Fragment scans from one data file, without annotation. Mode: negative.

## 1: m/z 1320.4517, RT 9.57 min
peak_mz <- c(634.845, 423.658, 336.888, 318.877, 300.867, 216.928, 198.917, 191.965, 98.096, 96.970)
abundance <- c(10.9, 10.3, 73.6, 92.5, 100.0, 20.1, 14.4, 11.0, 9.9, 21.8)

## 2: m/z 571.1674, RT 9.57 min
peak_mz <- c(474.193, 473.190, 317.972, 282.142, 64.963)
abundance <- c(4.8, 100.0, 3.0, 3.2, 2.9)

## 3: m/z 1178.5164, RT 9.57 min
peak_mz <- c(884.587, 531.372, 512.441, 218.065, 194.947, 176.935, 149.135, 131.868, 96.970)
abundance <- c(33.2, 8.2, 9.3, 13.4, 35.8, 27.5, 7.3, 8.7, 100.0)

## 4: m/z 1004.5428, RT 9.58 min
peak_mz <- c(399.834, 216.928, 198.918, 138.940, 103.999, 96.969, 81.033, 78.959)
abundance <- c(8.0, 66.7, 97.7, 6.3, 5.9, 100.0, 5.7, 33.1)

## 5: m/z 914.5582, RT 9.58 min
peak_mz <- c(896.449, 858.512, 729.549, 447.291, 311.296, 283.265, 281.249, 152.995, 96.970)
abundance <- c(19.9, 18.4, 74.5, 33.4, 100.0, 16.7, 61.3, 29.2, 38.4)

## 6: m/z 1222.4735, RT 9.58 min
peak_mz <- c(1146.083, 669.746, 597.255, 413.114, 336.888, 318.878, 300.868, 228.734, 216.929, 203.855, 96.969, 84.868)
abundance <- c(11.3, 11.4, 12.7, 10.3, 19.7, 74.3, 100.0, 9.2, 18.8, 10.3, 11.5, 8.4)

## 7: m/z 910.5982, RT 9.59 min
peak_mz <- c(281.249, 96.970, 78.959)
abundance <- c(3.2, 100.0, 29.6)

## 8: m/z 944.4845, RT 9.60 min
peak_mz <- c(726.545, 690.242, 405.434, 362.312, 361.312, 307.265, 283.264, 281.249, 279.233, 241.012, 198.918, 152.995, 96.969, 78.959)
abundance <- c(73.7, 22.0, 19.8, 22.5, 93.1, 86.5, 78.2, 26.8, 94.6, 100.0, 21.6, 27.9, 18.8, 23.7)

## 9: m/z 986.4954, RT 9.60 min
peak_mz <- c(888.522, 768.554, 546.379, 480.310, 458.665, 365.060, 305.249, 284.131, 283.264, 204.039, 198.919, 96.970, 78.959)
abundance <- c(19.3, 40.4, 3.6, 4.7, 4.2, 3.5, 100.0, 3.1, 38.2, 4.0, 12.2, 24.6, 11.0)

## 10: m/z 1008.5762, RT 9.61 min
peak_mz <- c(910.594, 872.825, 807.660, 754.023, 749.681, 551.124, 305.248, 194.947, 176.936, 96.970, 78.959)
abundance <- c(2.8, 2.3, 2.1, 2.1, 2.0, 2.1, 4.0, 8.3, 15.4, 100.0, 29.2)

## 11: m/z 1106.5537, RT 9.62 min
peak_mz <- c(910.604, 768.561, 618.138, 443.533, 318.871, 305.250, 300.866, 283.264, 216.928, 198.918, 194.946, 176.936, 96.970, 78.959)
abundance <- c(16.7, 13.7, 3.9, 3.7, 3.8, 14.9, 6.1, 3.7, 3.8, 4.2, 21.6, 22.2, 100.0, 49.6)

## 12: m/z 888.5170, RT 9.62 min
peak_mz <- c(768.556, 608.220, 480.313, 341.677, 326.186, 305.249, 302.715, 283.264, 234.257, 194.948, 96.970, 78.958, 71.076)
abundance <- c(25.5, 3.1, 7.0, 3.1, 3.4, 100.0, 3.0, 34.1, 3.0, 3.1, 18.2, 3.4, 2.3)

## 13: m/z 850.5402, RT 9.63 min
peak_mz <- c(752.563, 462.300, 308.268, 307.265, 281.247)
abundance <- c(19.3, 6.4, 2.8, 100.0, 2.3)

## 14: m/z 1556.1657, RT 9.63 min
peak_mz <- c(1129.954, 990.016, 954.336, 769.562, 768.557, 567.825, 544.182, 490.084, 306.251, 305.249, 284.268, 283.265, 154.268, 133.834)
abundance <- c(7.7, 5.4, 5.0, 30.8, 19.1, 7.0, 4.7, 4.7, 22.2, 100.0, 6.2, 37.7, 3.1, 2.7)

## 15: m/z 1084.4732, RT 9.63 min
peak_mz <- c(888.517, 865.863, 768.555, 692.290, 575.309, 480.313, 305.250, 283.264, 227.202, 216.929, 198.919, 152.996, 96.970, 78.959)
abundance <- c(59.6, 5.9, 51.1, 6.2, 5.6, 7.0, 100.0, 28.3, 7.8, 39.8, 21.5, 35.8, 11.5, 12.3)

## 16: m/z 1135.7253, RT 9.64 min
peak_mz <- c(1135.724, 871.022, 798.732, 671.462, 556.214, 546.335, 542.245, 407.222, 369.981, 309.250, 281.248, 253.218, 152.996, 78.959)
abundance <- c(44.1, 6.7, 7.1, 8.0, 6.1, 6.3, 6.9, 9.9, 6.7, 5.6, 9.8, 45.7, 100.0, 20.3)

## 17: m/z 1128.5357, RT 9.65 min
peak_mz <- c(365.447, 216.929, 198.918, 176.937, 96.970, 85.085, 78.959)
abundance <- c(6.7, 100.0, 48.2, 6.3, 36.0, 5.7, 23.4)

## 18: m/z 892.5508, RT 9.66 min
peak_mz <- c(794.573, 596.347, 506.320, 476.343, 365.343, 331.264, 309.281, 306.935, 305.249, 283.264, 192.029, 152.996, 140.012, 96.969)
abundance <- c(27.0, 2.9, 2.8, 2.8, 2.8, 21.4, 45.3, 2.5, 100.0, 5.5, 2.2, 2.9, 3.7, 2.4)

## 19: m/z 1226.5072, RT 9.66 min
peak_mz <- c(661.467, 216.928, 198.919, 142.860, 119.974, 96.970, 87.932)
abundance <- c(5.6, 100.0, 53.2, 4.7, 4.7, 31.6, 5.4)

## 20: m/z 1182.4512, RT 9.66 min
peak_mz <- c(958.381, 888.511, 843.911, 827.115, 305.249, 295.306, 216.928, 96.969)
abundance <- c(22.4, 94.3, 23.1, 24.8, 93.4, 25.1, 100.0, 27.5)

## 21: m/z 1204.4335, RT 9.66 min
peak_mz <- c(1072.949, 998.917, 910.614, 585.751, 543.759, 499.298, 400.418, 346.959, 318.876, 305.249, 300.866, 194.946, 96.969)
abundance <- c(21.1, 20.5, 22.7, 18.4, 18.8, 17.3, 17.5, 16.7, 39.4, 25.9, 36.1, 26.3, 100.0)

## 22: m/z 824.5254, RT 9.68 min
peak_mz <- c(726.545, 657.579, 610.699, 464.315, 307.264, 281.249, 279.233, 190.214, 110.987, 96.969)
abundance <- c(56.6, 6.1, 8.0, 7.6, 90.9, 60.6, 100.0, 4.9, 5.3, 8.7)

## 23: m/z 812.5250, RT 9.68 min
peak_mz <- c(774.924, 714.550, 461.246, 359.897, 281.249, 87.933)
abundance <- c(5.3, 20.8, 4.9, 4.2, 100.0, 3.9)

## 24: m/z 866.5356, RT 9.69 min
peak_mz <- c(768.558, 480.309, 305.249, 283.265, 196.038, 140.012)
abundance <- c(23.2, 5.8, 100.0, 35.1, 2.4, 2.6)

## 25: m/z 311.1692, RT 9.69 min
peak_mz <- c(311.169, 223.099, 183.012, 168.015, 159.070, 156.965, 132.978)
abundance <- c(100.0, 0.7, 1.4, 0.6, 0.8, 0.6, 0.7)

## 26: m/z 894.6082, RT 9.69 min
peak_mz <- c(878.227, 746.671, 534.909, 456.471, 310.279, 306.252, 305.247, 223.004, 96.970, 78.959)
abundance <- c(3.8, 5.1, 3.2, 3.9, 3.9, 4.7, 5.0, 3.5, 100.0, 27.1)

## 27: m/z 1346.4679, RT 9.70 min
peak_mz <- c(1211.789, 894.887, 456.879, 336.887, 318.878, 300.867, 224.958, 216.929, 166.180)
abundance <- c(14.6, 15.7, 14.9, 70.3, 100.0, 59.1, 11.9, 14.5, 13.6)

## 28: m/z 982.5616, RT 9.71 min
peak_mz <- c(970.309, 763.299, 194.947, 176.936, 106.979, 96.970, 78.959, 72.920)
abundance <- c(4.1, 3.7, 7.1, 13.9, 3.4, 100.0, 30.0, 3.2)

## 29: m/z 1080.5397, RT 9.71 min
peak_mz <- c(884.583, 577.808, 556.429, 374.430, 194.947, 176.936, 96.970, 88.931, 78.959)
abundance <- c(16.4, 5.1, 4.7, 4.4, 21.0, 24.2, 100.0, 4.5, 37.7)

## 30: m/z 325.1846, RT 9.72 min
peak_mz <- c(325.185, 183.012, 106.139, 61.924)
abundance <- c(100.0, 1.3, 0.6, 0.6)

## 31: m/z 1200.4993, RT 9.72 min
peak_mz <- c(544.139, 522.672, 314.909, 251.879, 216.928, 198.919, 182.807, 176.937, 117.936, 96.970)
abundance <- c(17.6, 10.8, 16.7, 12.7, 100.0, 47.2, 11.0, 11.1, 10.0, 24.3)

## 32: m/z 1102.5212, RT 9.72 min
peak_mz <- c(953.391, 749.559, 679.855, 462.194, 451.024, 362.403, 275.118, 216.928, 198.918, 119.880, 96.970, 78.959)
abundance <- c(15.1, 16.1, 15.0, 13.7, 14.5, 15.0, 15.8, 100.0, 57.6, 13.5, 64.0, 26.5)

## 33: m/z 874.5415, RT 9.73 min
peak_mz <- c(776.568, 565.516, 464.312, 329.250, 238.245, 162.067)
abundance <- c(45.8, 11.3, 17.0, 100.0, 9.8, 9.6)

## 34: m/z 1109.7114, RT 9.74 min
peak_mz <- c(1109.699, 852.349, 720.553, 671.464, 415.869, 407.214, 381.203, 281.249, 253.217, 227.202, 152.996, 120.903, 96.969, 78.959)
abundance <- c(33.0, 6.4, 5.7, 10.1, 6.2, 5.4, 7.8, 28.6, 32.7, 10.5, 100.0, 5.5, 9.9, 30.7)

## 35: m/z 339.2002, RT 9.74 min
peak_mz <- c(339.200, 275.133, 138.181, 96.970, 74.886, 55.967)
abundance <- c(100.0, 2.3, 2.4, 2.4, 2.1, 2.0)

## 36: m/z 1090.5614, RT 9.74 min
peak_mz <- c(684.921, 418.903, 343.315, 305.768, 305.248, 215.182, 205.230, 194.946, 176.936, 96.970, 78.959)
abundance <- c(9.4, 9.1, 8.8, 11.3, 10.5, 9.7, 9.8, 16.1, 10.9, 100.0, 44.9)

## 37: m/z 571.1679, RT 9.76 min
peak_mz <- c(491.202, 474.193, 473.190, 460.740, 240.240, 78.959)
abundance <- c(3.9, 4.9, 100.0, 2.3, 2.1, 3.1)

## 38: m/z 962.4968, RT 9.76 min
peak_mz <- c(864.516, 744.556, 737.377, 548.900, 480.309, 347.027, 343.821, 309.281, 283.264, 281.249, 216.928, 96.970, 78.959)
abundance <- c(30.3, 41.5, 3.5, 3.7, 3.8, 3.5, 3.6, 3.4, 32.1, 100.0, 5.0, 19.0, 11.9)

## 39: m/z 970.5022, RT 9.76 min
peak_mz <- c(872.523, 752.558, 712.980, 619.885, 545.022, 464.316, 436.288, 414.759, 363.159, 333.280, 305.249, 198.918, 96.970, 78.959)
abundance <- c(36.0, 65.0, 10.4, 11.0, 10.0, 11.8, 10.3, 13.1, 9.0, 97.0, 100.0, 12.8, 50.5, 12.5)

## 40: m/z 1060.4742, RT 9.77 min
peak_mz <- c(1040.980, 864.517, 744.558, 323.123, 283.264, 281.249, 216.929, 198.918, 171.183, 125.067, 119.061, 116.895, 96.970, 78.959)
abundance <- c(5.7, 71.5, 46.2, 5.4, 31.5, 100.0, 51.2, 37.1, 4.9, 4.0, 4.8, 4.5, 29.6, 10.4)

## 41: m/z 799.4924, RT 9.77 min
peak_mz <- c(701.519, 583.102, 437.263, 419.257, 309.280, 283.264, 281.249, 255.235, 167.805, 152.996, 97.126, 83.928, 78.959)
abundance <- c(22.8, 11.7, 11.9, 23.2, 38.1, 100.0, 58.1, 13.5, 12.0, 64.8, 9.3, 9.9, 42.4)

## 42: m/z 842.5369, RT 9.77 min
peak_mz <- c(755.565, 744.558, 480.310, 365.343, 337.311, 283.265, 282.252, 281.249, 152.996, 140.012, 96.970, 78.959)
abundance <- c(3.5, 24.5, 3.3, 2.2, 4.6, 32.7, 3.1, 100.0, 4.4, 3.0, 2.2, 3.7)

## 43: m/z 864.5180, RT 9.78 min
peak_mz <- c(744.557, 480.309, 283.265, 281.280, 281.249, 108.968, 108.929, 107.951, 96.970, 78.959)
abundance <- c(15.1, 4.0, 37.3, 3.5, 100.0, 2.3, 2.3, 2.3, 10.2, 4.0)

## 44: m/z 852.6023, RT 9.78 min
peak_mz <- c(754.571, 335.289, 334.283, 333.280, 307.259, 306.252, 305.248, 96.970, 96.960, 78.959)
abundance <- c(16.8, 12.2, 28.7, 16.8, 2.9, 7.7, 7.3, 100.0, 15.6, 29.6)

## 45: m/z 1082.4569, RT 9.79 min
peak_mz <- c(966.471, 864.529, 744.557, 730.508, 654.699, 445.113, 318.878, 300.867, 283.264, 281.249, 216.929, 198.918, 96.969, 78.959)
abundance <- c(41.8, 16.9, 74.2, 9.7, 8.1, 8.3, 39.6, 35.9, 14.5, 100.0, 39.4, 32.1, 23.8, 12.9)

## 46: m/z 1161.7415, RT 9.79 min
peak_mz <- c(1161.737, 1034.547, 942.951, 778.717, 759.436, 435.252, 330.025, 281.250, 279.233, 253.217, 206.204, 152.996, 86.019)
abundance <- c(27.0, 6.8, 5.2, 5.5, 5.2, 6.1, 5.5, 17.4, 22.9, 24.3, 4.7, 100.0, 5.8)

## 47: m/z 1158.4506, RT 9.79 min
peak_mz <- c(1051.847, 871.378, 864.515, 755.182, 744.557, 354.839, 314.905, 283.264, 281.249, 273.825, 216.929, 198.918, 159.800, 96.970)
abundance <- c(12.8, 13.0, 89.0, 13.4, 39.0, 14.6, 18.7, 18.6, 76.5, 12.9, 100.0, 20.9, 11.3, 13.7)

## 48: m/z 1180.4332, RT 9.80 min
peak_mz <- c(966.468, 864.512, 768.932, 744.561, 613.908, 613.228, 603.046, 532.558, 336.889, 318.876, 300.866, 283.264, 281.248, 216.929)
abundance <- c(34.9, 19.7, 15.3, 61.2, 15.3, 15.2, 15.1, 15.7, 29.4, 85.4, 30.2, 27.1, 100.0, 22.1)

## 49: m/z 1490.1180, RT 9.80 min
peak_mz <- c(744.557, 480.309, 283.264, 281.249)
abundance <- c(43.4, 2.3, 33.5, 100.0)

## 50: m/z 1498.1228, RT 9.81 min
peak_mz <- c(1188.945, 1079.457, 1067.311, 752.562, 744.555, 436.283, 367.060, 355.920, 333.280, 305.250, 283.264, 281.249, 219.977, 184.930)
abundance <- c(4.6, 4.6, 4.8, 49.3, 38.4, 6.8, 4.9, 5.0, 100.0, 16.4, 34.6, 81.6, 4.9, 5.4)

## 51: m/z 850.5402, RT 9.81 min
peak_mz <- c(753.566, 752.563, 436.283, 418.274, 334.283, 333.280, 305.249, 96.970, 78.959)
abundance <- c(2.9, 29.8, 10.1, 3.5, 3.4, 100.0, 14.6, 3.1, 2.7)

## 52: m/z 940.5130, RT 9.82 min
peak_mz <- c(842.590, 744.557, 526.489, 431.271, 283.264, 281.249, 152.063, 97.078, 96.970, 78.959)
abundance <- c(6.0, 47.6, 5.6, 5.5, 29.3, 100.0, 5.2, 4.7, 10.7, 5.3)

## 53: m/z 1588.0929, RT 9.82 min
peak_mz <- c(1359.475, 1093.318, 744.557, 666.125, 543.794, 480.312, 442.657, 435.474, 283.265, 281.249, 232.966, 168.456, 120.414, 118.072)
abundance <- c(6.8, 5.9, 93.0, 5.0, 4.3, 8.9, 4.4, 4.4, 43.6, 100.0, 3.4, 3.2, 2.4, 2.5)

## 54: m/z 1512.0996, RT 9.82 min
peak_mz <- c(744.555, 516.260, 480.305, 373.056, 283.264, 281.249, 237.240, 202.366, 135.608, 132.781)
abundance <- c(35.1, 4.1, 8.1, 4.4, 37.0, 100.0, 4.2, 4.0, 4.2, 4.6)

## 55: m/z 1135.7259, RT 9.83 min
peak_mz <- c(1135.711, 671.465, 671.057, 643.434, 435.252, 417.241, 407.220, 389.212, 381.202, 281.249, 279.233, 253.218, 152.996, 78.959)
abundance <- c(27.7, 8.3, 2.4, 7.8, 9.8, 3.7, 22.9, 4.7, 2.6, 22.0, 8.9, 37.6, 100.0, 20.2)

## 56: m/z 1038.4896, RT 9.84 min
peak_mz <- c(921.836, 754.075, 744.556, 610.847, 552.164, 335.292, 283.264, 281.249, 194.947, 176.937, 108.018)
abundance <- c(14.8, 15.8, 73.1, 15.9, 16.9, 14.8, 16.2, 100.0, 20.3, 15.8, 13.6)

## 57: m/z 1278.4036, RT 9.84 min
peak_mz <- c(1095.109, 984.483, 966.468, 744.564, 604.958, 534.873, 532.969, 336.888, 318.877, 300.866, 281.250, 224.014, 198.919)
abundance <- c(23.0, 67.9, 69.6, 35.2, 20.1, 19.3, 19.7, 96.2, 100.0, 57.9, 22.4, 16.7, 25.3)

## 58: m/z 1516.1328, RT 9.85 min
peak_mz <- c(1469.628, 770.577, 759.159, 744.551, 560.328, 488.164, 448.545, 397.729, 309.281, 283.264, 281.249, 195.353, 157.130, 116.200)
abundance <- c(8.2, 14.8, 7.3, 12.2, 7.6, 6.5, 6.9, 7.6, 9.2, 9.6, 100.0, 6.6, 6.8, 6.7)

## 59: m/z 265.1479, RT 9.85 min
peak_mz <- c(265.148, 96.960, 66.036, 54.071)
abundance <- c(100.0, 31.7, 0.7, 0.7)

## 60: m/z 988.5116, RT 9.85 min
peak_mz <- c(966.296, 890.539, 775.513, 770.574, 649.115, 537.298, 489.836, 309.279, 281.250, 198.919, 120.913, 96.970, 78.959, 74.929)
abundance <- c(7.9, 22.4, 7.2, 38.8, 7.2, 6.3, 7.3, 49.1, 100.0, 6.6, 6.7, 24.0, 13.0, 6.3)

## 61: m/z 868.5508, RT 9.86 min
peak_mz <- c(781.580, 770.573, 506.324, 501.337, 365.342, 337.312, 309.280, 281.249, 279.234, 196.038, 152.996, 140.012, 96.970, 78.959)
abundance <- c(6.0, 27.4, 3.4, 2.7, 7.9, 4.8, 45.8, 100.0, 2.8, 2.3, 8.5, 3.4, 3.3, 5.0)

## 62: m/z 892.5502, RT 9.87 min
peak_mz <- c(794.574, 613.969, 581.084, 571.285, 534.806, 378.344, 348.852, 311.296, 308.123, 305.252, 303.233, 96.970, 78.959)
abundance <- c(26.5, 7.2, 6.0, 6.6, 5.6, 5.9, 5.3, 40.8, 5.4, 6.9, 100.0, 38.5, 10.4)

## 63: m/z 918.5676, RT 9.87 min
peak_mz <- c(820.592, 534.360, 337.312, 303.234, 153.152)
abundance <- c(41.9, 7.3, 39.8, 100.0, 5.9)

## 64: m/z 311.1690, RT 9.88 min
peak_mz <- c(311.169, 271.794, 183.012, 97.892)
abundance <- c(100.0, 0.5, 2.8, 0.5)

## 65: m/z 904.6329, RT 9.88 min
peak_mz <- c(693.905, 206.762, 96.970, 79.871, 78.959)
abundance <- c(6.4, 5.1, 100.0, 4.9, 25.1)

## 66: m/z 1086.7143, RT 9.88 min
peak_mz <- c(890.535, 883.358, 770.576, 519.885, 426.816, 309.281, 281.250, 278.342, 261.292, 252.932, 216.928, 198.919, 96.970, 78.959)
abundance <- c(20.2, 3.8, 15.4, 5.0, 4.7, 5.6, 25.8, 3.5, 3.7, 3.7, 15.8, 4.9, 100.0, 45.6)

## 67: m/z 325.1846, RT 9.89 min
peak_mz <- c(325.185, 195.961, 185.871, 183.013, 116.146)
abundance <- c(100.0, 0.7, 0.6, 2.5, 0.6)

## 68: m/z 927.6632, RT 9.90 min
peak_mz <- c(815.664, 636.079, 494.442, 426.344, 364.085, 305.269, 302.088, 233.174, 168.044, 96.970, 78.959, 70.930)
abundance <- c(6.9, 4.5, 5.3, 4.7, 5.0, 4.9, 4.9, 5.2, 4.1, 100.0, 38.7, 3.9)

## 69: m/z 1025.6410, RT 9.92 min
peak_mz <- c(927.664, 815.666, 550.816, 390.238, 209.901, 176.937, 160.889, 96.970, 78.959)
abundance <- c(14.5, 11.8, 7.7, 6.5, 6.0, 7.9, 5.9, 100.0, 42.2)

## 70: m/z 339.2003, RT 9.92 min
peak_mz <- c(339.200, 183.011, 178.995, 174.921, 171.211)
abundance <- c(100.0, 2.3, 2.4, 2.6, 2.2)

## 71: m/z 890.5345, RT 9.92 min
peak_mz <- c(770.569, 697.437, 390.333, 309.280, 307.266, 281.248, 200.159, 163.017, 96.970)
abundance <- c(14.0, 11.1, 12.1, 17.6, 12.3, 100.0, 11.1, 10.9, 15.4)

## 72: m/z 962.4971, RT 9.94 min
peak_mz <- c(864.511, 822.265, 744.562, 543.668, 453.010, 385.228, 299.747, 283.264, 281.248, 253.218, 228.974, 218.199, 96.970, 78.959)
abundance <- c(22.7, 14.8, 25.0, 15.5, 16.1, 12.5, 15.0, 20.7, 100.0, 12.9, 14.0, 13.6, 82.2, 49.9)

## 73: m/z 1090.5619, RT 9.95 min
peak_mz <- c(894.600, 697.010, 397.423, 225.161, 194.947, 176.936, 146.111, 96.970, 88.023, 78.959)
abundance <- c(8.1, 9.1, 6.9, 5.9, 31.0, 30.0, 6.1, 100.0, 5.5, 56.4)

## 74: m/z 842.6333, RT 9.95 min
peak_mz <- c(782.618, 755.565, 744.556, 494.362, 475.318, 339.327, 337.311, 305.249, 283.264, 281.249, 279.233, 152.996, 96.970, 78.959)
abundance <- c(19.5, 12.8, 19.6, 11.6, 7.4, 31.2, 8.6, 89.3, 30.2, 100.0, 11.2, 21.8, 14.2, 11.8)

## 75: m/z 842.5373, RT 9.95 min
peak_mz <- c(782.610, 755.565, 744.559, 494.362, 475.320, 339.327, 305.249, 283.265, 281.249, 279.233, 253.218, 152.996, 96.970, 78.959)
abundance <- c(24.4, 12.3, 18.4, 14.6, 11.4, 36.5, 100.0, 30.8, 93.2, 8.8, 9.0, 23.0, 11.2, 15.2)

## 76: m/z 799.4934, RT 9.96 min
peak_mz <- c(701.516, 608.175, 549.441, 532.998, 445.365, 419.261, 324.931, 309.278, 283.264, 282.251, 281.249, 152.996, 96.970, 78.959)
abundance <- c(53.1, 17.6, 16.9, 14.8, 16.5, 22.8, 13.9, 13.9, 100.0, 16.3, 27.7, 67.8, 14.5, 28.5)

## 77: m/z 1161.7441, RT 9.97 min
peak_mz <- c(1161.736, 592.801, 495.304, 464.796, 435.251, 433.237, 407.221, 389.208, 281.249, 279.232, 253.217, 194.947, 152.996, 96.970)
abundance <- c(32.3, 4.1, 3.7, 3.5, 5.6, 19.0, 14.6, 6.0, 26.2, 27.9, 28.5, 4.8, 100.0, 4.4)

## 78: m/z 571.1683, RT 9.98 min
peak_mz <- c(491.201, 474.190, 473.190, 436.794, 342.223, 318.871)
abundance <- c(3.5, 5.0, 100.0, 3.7, 2.6, 2.5)

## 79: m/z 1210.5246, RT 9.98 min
peak_mz <- c(411.455, 314.906, 216.929, 212.889, 198.918, 171.111, 96.969)
abundance <- c(12.2, 13.9, 100.0, 12.5, 63.6, 11.5, 24.5)

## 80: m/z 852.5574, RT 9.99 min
peak_mz <- c(754.579, 510.678, 372.128, 333.281, 307.256, 306.251, 305.249, 128.052)
abundance <- c(55.5, 14.0, 12.9, 100.0, 39.6, 54.7, 59.9, 11.8)

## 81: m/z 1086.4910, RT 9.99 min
peak_mz <- c(1074.664, 890.536, 854.788, 770.571, 539.631, 307.264, 286.004, 283.265, 281.249, 216.929, 198.918, 176.936, 96.969, 78.959)
abundance <- c(8.5, 35.5, 8.7, 24.9, 8.0, 60.8, 7.2, 9.0, 11.5, 100.0, 50.1, 10.1, 72.8, 28.3)

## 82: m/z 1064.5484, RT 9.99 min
peak_mz <- c(868.588, 770.579, 547.792, 470.925, 369.422, 298.973, 278.042, 194.947, 176.936, 96.970, 78.959)
abundance <- c(20.9, 10.0, 5.6, 5.1, 5.0, 4.7, 6.0, 34.1, 27.4, 100.0, 42.2)

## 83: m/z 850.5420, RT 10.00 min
peak_mz <- c(752.563, 464.316, 446.303, 306.253, 305.249, 196.038, 96.970, 78.959)
abundance <- c(22.6, 11.1, 4.0, 3.8, 100.0, 2.2, 3.2, 2.8)

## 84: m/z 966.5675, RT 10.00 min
peak_mz <- c(770.577, 599.489, 574.133, 474.895, 307.263, 283.262, 252.182, 238.822, 194.947, 176.936, 96.970, 78.959, 78.032, 76.020)
abundance <- c(5.9, 3.5, 3.7, 3.3, 13.3, 3.8, 3.5, 3.5, 3.4, 23.6, 100.0, 25.6, 2.8, 3.1)

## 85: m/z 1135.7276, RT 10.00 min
peak_mz <- c(1135.713, 990.789, 779.438, 281.248, 278.769, 265.723, 253.217, 240.776, 163.152, 152.996, 149.012, 96.970, 78.959)
abundance <- c(23.5, 18.7, 17.6, 31.8, 15.7, 15.7, 34.6, 18.4, 15.2, 100.0, 14.4, 17.0, 30.7)

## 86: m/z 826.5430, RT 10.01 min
peak_mz <- c(728.558, 570.434, 543.244, 518.284, 281.249, 280.201, 122.875, 62.981)
abundance <- c(24.4, 3.4, 3.5, 4.1, 100.0, 3.1, 3.3, 2.7)

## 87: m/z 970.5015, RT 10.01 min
peak_mz <- c(872.523, 809.074, 752.563, 464.316, 446.300, 305.249, 216.928, 198.918, 96.970, 78.959)
abundance <- c(17.2, 2.0, 34.7, 14.1, 2.2, 100.0, 2.4, 7.6, 17.7, 6.4)

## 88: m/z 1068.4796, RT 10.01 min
peak_mz <- c(872.522, 752.563, 661.061, 559.595, 543.306, 507.449, 464.315, 305.249, 250.161, 216.928, 198.918, 169.836, 96.970, 78.959)
abundance <- c(66.2, 58.2, 4.4, 4.7, 4.0, 4.2, 8.7, 100.0, 4.1, 49.0, 27.3, 3.7, 18.5, 27.6)

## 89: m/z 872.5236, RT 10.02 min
peak_mz <- c(752.560, 545.198, 544.300, 464.315, 406.490, 306.250, 305.249, 281.248, 244.010, 151.010, 96.970, 78.959, 77.104)
abundance <- c(26.0, 2.5, 2.7, 9.5, 2.1, 3.0, 100.0, 4.6, 2.6, 2.3, 8.8, 3.1, 2.2)

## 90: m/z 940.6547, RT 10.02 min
peak_mz <- c(543.397, 96.970, 78.959)
abundance <- c(2.2, 100.0, 35.8)

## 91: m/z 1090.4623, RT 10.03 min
peak_mz <- c(872.529, 824.279, 752.559, 483.164, 464.314, 305.249, 300.867, 216.928, 198.918, 96.970, 78.959)
abundance <- c(12.4, 7.5, 52.5, 7.1, 11.7, 100.0, 28.7, 29.1, 16.0, 55.0, 28.0)

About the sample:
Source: Homo sapiens
MS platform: Thermo Q Exactive Orbitrap
Study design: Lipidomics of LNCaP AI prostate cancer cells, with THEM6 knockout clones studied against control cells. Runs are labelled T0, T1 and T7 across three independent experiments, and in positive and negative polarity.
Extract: butanol-methanol (1:1)
Method: negative polarity, reversed-phase C18
Strain: LNCaP AI
Material: LNCaP AI cells
Run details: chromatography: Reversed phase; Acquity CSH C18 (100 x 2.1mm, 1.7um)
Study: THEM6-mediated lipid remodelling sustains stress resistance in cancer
